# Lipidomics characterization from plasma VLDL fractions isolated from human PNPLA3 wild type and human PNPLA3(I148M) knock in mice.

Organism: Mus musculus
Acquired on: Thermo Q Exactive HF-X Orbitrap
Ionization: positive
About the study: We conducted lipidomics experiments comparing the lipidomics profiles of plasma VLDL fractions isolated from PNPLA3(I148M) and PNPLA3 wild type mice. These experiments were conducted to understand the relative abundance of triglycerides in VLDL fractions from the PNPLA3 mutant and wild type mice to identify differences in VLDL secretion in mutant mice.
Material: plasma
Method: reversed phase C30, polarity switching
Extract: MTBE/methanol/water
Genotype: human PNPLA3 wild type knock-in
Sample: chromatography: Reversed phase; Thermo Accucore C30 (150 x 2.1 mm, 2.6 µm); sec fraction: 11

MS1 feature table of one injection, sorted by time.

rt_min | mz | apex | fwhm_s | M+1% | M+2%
25.34 | 216.146 | 2.0e5 | 8 | - | -
25.34 | 284.172 | 1.6e5 | 5 | - | -
25.35 | 401.226 | 4.4e5 | 5 | - | -
25.35 | 248.151 | 4.3e5 | 9 | - | -
25.35 | 258.156 | 3.9e5 | 10 | - | -
25.35 | 354.188 | 3.7e5 | 11 | - | -
25.35 | 296.133 | 3.7e5 | 6 | - | -
25.35 | 277.166 | 3.5e5 | 11 | - | -
25.35 | 220.119 | 3.3e5 | 5 | - | -
25.35 | 307.176 | 3.3e5 | 7 | - | -
25.35 | 347.219 | 3.2e5 | 10 | - | -
25.35 | 330.188 | 3.1e5 | 6 | - | -
25.35 | 230.186 | 3.1e5 | 10 | - | -
25.35 | 265.141 | 3.0e5 | 11 | - | -
25.35 | 283.151 | 2.8e5 | 9 | - | -
25.35 | 276.145 | 2.7e5 | 5 | - | -
25.35 | 289.239 | 2.6e5 | 12 | - | -
25.35 | 263.223 | 2.1e5 | 10 | - | -
25.35 | 342.188 | 2.1e5 | 7 | - | -
25.35 | 262.050 | 1.7e5 | 11 | - | -
25.37 | 282.156 | 4.7e5 | 7 | - | -
25.37 | 381.224 | 4.3e5 | 5 | - | -
25.37 | 233.078 | 4.1e5 | 167 | - | -
25.37 | 357.188 | 4.0e5 | 6 | - | -
25.37 | 329.157 | 3.9e5 | 9 | - | -
25.37 | 430.914 | 3.9e5 | 5 | - | -
25.37 | 205.020 | 3.9e5 | 5 | - | -
25.37 | 212.114 | 3.5e5 | 7 | - | -
25.37 | 321.239 | 3.4e5 | 24 | - | -
25.37 | 267.144 | 3.4e5 | 11 | - | -
25.37 | 399.210 | 3.3e5 | 5 | - | -
25.37 | 262.129 | 3.2e5 | 5 | - | -
25.37 | 338.193 | 3.1e5 | 8 | - | -
25.37 | 305.197 | 3.1e5 | 9 | - | -
25.37 | 391.245 | 3.1e5 | 5 | - | -
25.37 | 335.182 | 3.0e5 | 8 | - | -
25.37 | 393.199 | 2.9e5 | 9 | - | -
25.37 | 324.178 | 2.9e5 | 10 | - | -
25.37 | 217.120 | 2.9e5 | 15 | - | -
25.37 | 247.192 | 2.8e5 | 9 | - | -
25.37 | 403.318 | 2.8e5 | 17 | - | -
25.37 | 291.218 | 2.8e5 | 25 | - | -
25.37 | 238.130 | 2.7e5 | 11 | - | -
25.37 | 363.250 | 2.6e5 | 12 | - | -
25.37 | 335.144 | 2.6e5 | 13 | - | -
25.37 | 459.231 | 2.6e5 | 3 | - | -
25.37 | 222.171 | 2.3e5 | 24 | - | -
25.37 | 384.199 | 2.3e5 | 7 | - | -
25.37 | 377.229 | 2.3e5 | 9 | - | -
25.37 | 272.135 | 2.3e5 | 5 | - | -
25.37 | 291.181 | 2.2e5 | 6 | - | -
25.37 | 317.193 | 2.2e5 | 36 | - | -
25.37 | 242.925 | 2.1e5 | 4 | - | -
25.37 | 343.224 | 2.0e5 | 153 | - | -
25.37 | 296.208 | 2.0e5 | 16 | - | -
25.37 | 297.229 | 1.9e5 | 14 | - | -
25.37 | 292.213 | 1.9e5 | 11 | - | -
25.37 | 264.145 | 1.8e5 | 10 | - | -
25.38 | 291.156 | 4.6e5 | 10 | - | -
25.38 | 222.135 | 4.6e5 | 16 | - | -
25.38 | 351.250 | 4.6e5 | 18 | - | -
25.38 | 365.193 | 4.4e5 | 8 | - | -
25.38 | 279.193 | 4.4e5 | 27 | - | -
25.38 | 347.255 | 4.3e5 | 16 | - | -
25.38 | 219.161 | 4.2e5 | 12 | - | -
25.38 | 266.197 | 4.2e5 | 13 | - | -
25.38 | 368.203 | 4.2e5 | 5 | - | -
25.38 | 228.146 | 4.1e5 | 18 | - | -
25.38 | 411.210 | 4.1e5 | 5 | - | -
25.38 | 291.193 | 4.1e5 | 15 | - | -
25.38 | 280.176 | 4.0e5 | 12 | - | -
25.38 | 295.151 | 4.0e5 | 8 | - | -
25.38 | 305.172 | 4.0e5 | 14 | - | -
25.38 | 441.221 | 3.9e5 | 7 | - | -
25.38 | 395.215 | 3.9e5 | 6 | - | -
25.38 | 333.203 | 3.8e5 | 11 | - | -
25.38 | 345.240 | 3.7e5 | 11 | - | -
25.38 | 220.935 | 3.7e5 | 6 | - | -
25.38 | 439.241 | 3.7e5 | 7 | - | -
25.38 | 382.183 | 3.6e5 | 8 | - | -
25.38 | 236.151 | 3.6e5 | 11 | - | -
25.38 | 307.150 | 3.6e5 | 9 | - | -
25.38 | 295.956 | 3.6e5 | 7 | - | -
25.38 | 319.188 | 3.5e5 | 11 | - | -
25.38 | 331.224 | 3.5e5 | 18 | - | -
25.38 | 266.124 | 3.4e5 | 9 | - | -
25.38 | 249.207 | 3.3e5 | 10 | - | -
25.38 | 289.116 | 3.3e5 | 25 | - | -
25.38 | 336.178 | 3.2e5 | 7 | - | -
25.38 | 392.994 | 3.1e5 | 9 | - | -
25.38 | 308.183 | 3.1e5 | 11 | - | -
25.38 | 271.176 | 3.1e5 | 26 | - | -
25.38 | 278.198 | 3.0e5 | 8 | - | -
25.38 | 340.172 | 2.9e5 | 5 | - | -
25.38 | 377.205 | 2.9e5 | 7 | - | -
25.38 | 383.215 | 2.9e5 | 5 | - | -
25.38 | 266.161 | 2.8e5 | 11 | - | -
25.38 | 303.193 | 2.8e5 | 11 | - | -
25.38 | 213.207 | 2.8e5 | 16 | - | -
25.38 | 363.214 | 2.8e5 | 9 | - | -
25.38 | 362.193 | 2.8e5 | 6 | - | -
25.38 | 265.132 | 2.8e5 | 5 | - | -
25.38 | 396.199 | 2.7e5 | 6 | - | -
25.38 | 285.192 | 2.7e5 | 20 | - | -
25.38 | 349.160 | 2.7e5 | 6 | - | -
25.38 | 369.225 | 2.6e5 | 11 | - | -
25.38 | 204.957 | 2.5e5 | 4 | - | -
25.38 | 379.245 | 2.5e5 | 4 | - | -
25.38 | 348.178 | 2.4e5 | 8 | - | -
25.38 | 423.209 | 2.4e5 | 5 | - | -
25.38 | 372.199 | 2.4e5 | 5 | - | -
25.38 | 379.208 | 2.3e5 | 10 | - | -
25.38 | 397.231 | 2.3e5 | 12 | - | -
25.38 | 340.932 | 2.2e5 | 3 | - | -
25.38 | 346.162 | 2.2e5 | 4 | - | -
25.38 | 264.218 | 2.1e5 | 9 | - | -
25.38 | 417.334 | 1.9e5 | 11 | - | -
25.38 | 245.161 | 1.7e5 | 20 | - | -
25.39 | 409.231 | 4.6e5 | 6 | - | -
25.39 | 279.156 | 4.5e5 | 15 | - | -
25.39 | 467.236 | 4.0e5 | 4 | - | -
25.39 | 350.193 | 3.8e5 | 9 | - | -
25.39 | 219.124 | 3.8e5 | 11 | - | -
25.39 | 247.155 | 3.7e5 | 9 | - | -
25.39 | 349.210 | 3.6e5 | 7 | - | -
25.39 | 261.171 | 3.5e5 | 7 | - | -
25.39 | 242.172 | 3.5e5 | 9 | - | -
25.39 | 250.130 | 3.5e5 | 8 | - | -
25.39 | 277.177 | 3.4e5 | 11 | - | -
25.39 | 393.236 | 3.4e5 | 4 | - | -
25.39 | 233.140 | 3.4e5 | 11 | - | -
25.39 | 349.198 | 3.3e5 | 8 | - | -
25.39 | 205.075 | 3.2e5 | 10 | - | -
25.39 | 263.161 | 3.2e5 | 11 | - | -
25.39 | 352.209 | 3.0e5 | 9 | - | -
25.39 | 282.192 | 2.8e5 | 23 | - | -
25.39 | 366.188 | 2.8e5 | 6 | - | -
25.39 | 254.197 | 2.7e5 | 16 | - | -
25.39 | 373.308 | 2.7e5 | 6 | - | -
25.39 | 255.145 | 2.7e5 | 13 | - | -
25.39 | 309.240 | 2.6e5 | 25 | - | -
25.39 | 305.245 | 2.6e5 | 17 | - | -
25.39 | 303.254 | 2.5e5 | 14 | - | -
25.39 | 317.208 | 2.4e5 | 12 | - | -
25.39 | 387.323 | 2.3e5 | 12 | - | -
25.39 | 421.231 | 2.2e5 | 9 | - | -
25.39 | 257.197 | 2.2e5 | 13 | - | -
25.41 | 367.245 | 4.6e5 | 12 | - | -
25.41 | 233.176 | 3.0e5 | 13 | - | -
25.41 | 251.161 | 2.9e5 | 20 | - | -
25.41 | 293.197 | 2.8e5 | 22 | - | -
25.41 | 232.120 | 2.7e5 | 8 | - | -
25.41 | 264.182 | 2.5e5 | 11 | - | -
25.41 | 327.214 | 2.2e5 | 27 | - | -
25.41 | 339.250 | 2.1e5 | 20 | - | -
25.41 | 277.128 | 1.9e5 | 10 | - | -
25.41 | 243.019 | 1.8e5 | 24 | - | -
25.42 | 280.097 | 4.2e5 | 14 | - | -
25.42 | 307.224 | 4.0e5 | 17 | - | -
25.42 | 237.207 | 3.6e5 | 32 | - | -
25.42 | 412.318 | 3.1e5 | 11 | - | -
25.42 | 322.198 | 3.0e5 | 11 | - | -
25.42 | 281.208 | 2.6e5 | 13 | - | -
25.42 | 353.266 | 2.4e5 | 9 | - | -
25.42 | 317.245 | 2.2e5 | 11 | - | -
25.42 | 280.213 | 2.0e5 | 17 | - | -
25.42 | 315.239 | 1.8e5 | 5 | - | -
25.42 | 329.206 | 1.5e5 | 14 | - | -
25.42 | 256.214 | 1.5e5 | 8 | - | -
25.44 | 301.223 | 4.3e5 | 11 | - | -
25.44 | 256.087 | 2.9e5 | 5 | - | -
25.44 | 273.085 | 2.4e5 | 10 | - | -
25.44 | 259.140 | 2.0e5 | 23 | - | -
25.44 | 268.213 | 1.6e5 | 11 | - | -
25.45 | 242.198 | 4.6e5 | 9 | - | -
25.45 | 299.208 | 2.1e5 | 12 | - | -
25.45 | 210.160 | 1.9e5 | 20 | - | -
25.45 | 204.088 | 1.9e5 | 11 | - | -
25.45 | 275.187 | 1.8e5 | 14 | - | -
25.45 | 311.255 | 1.5e5 | 5 | - | -
25.47 | 349.271 | 3.1e5 | 17 | - | -
25.47 | 216.146 | 2.4e5 | 23 | - | -
25.47 | 251.198 | 2.2e5 | 7 | - | -
25.47 | 289.202 | 1.9e5 | 12 | - | -
25.47 | 384.287 | 1.9e5 | 10 | - | -
25.47 | 337.271 | 1.7e5 | 10 | - | -
25.47 | 367.220 | 1.5e5 | 21 | - | -
25.47 | 204.159 | 1.3e5 | 17 | - | -
25.48 | 311.219 | 4.7e5 | 23 | - | -
25.48 | 273.192 | 3.3e5 | 23 | - | -
25.48 | 234.135 | 3.2e5 | 17 | - | -
25.48 | 240.182 | 3.0e5 | 27 | - | -
25.48 | 325.234 | 2.7e5 | 26 | - | -
25.48 | 202.191 | 1.8e5 | 11 | - | -
25.48 | 247.177 | 1.7e5 | 12 | - | -
25.48 | 365.266 | 1.7e5 | 14 | - | -
25.48 | 333.214 | 1.7e5 | 11 | - | -
25.48 | 231.094 | 1.4e5 | 4 | - | -
25.48 | 298.187 | 1.3e5 | 11 | - | -
25.50 | 305.208 | 3.8e5 | 16 | - | -
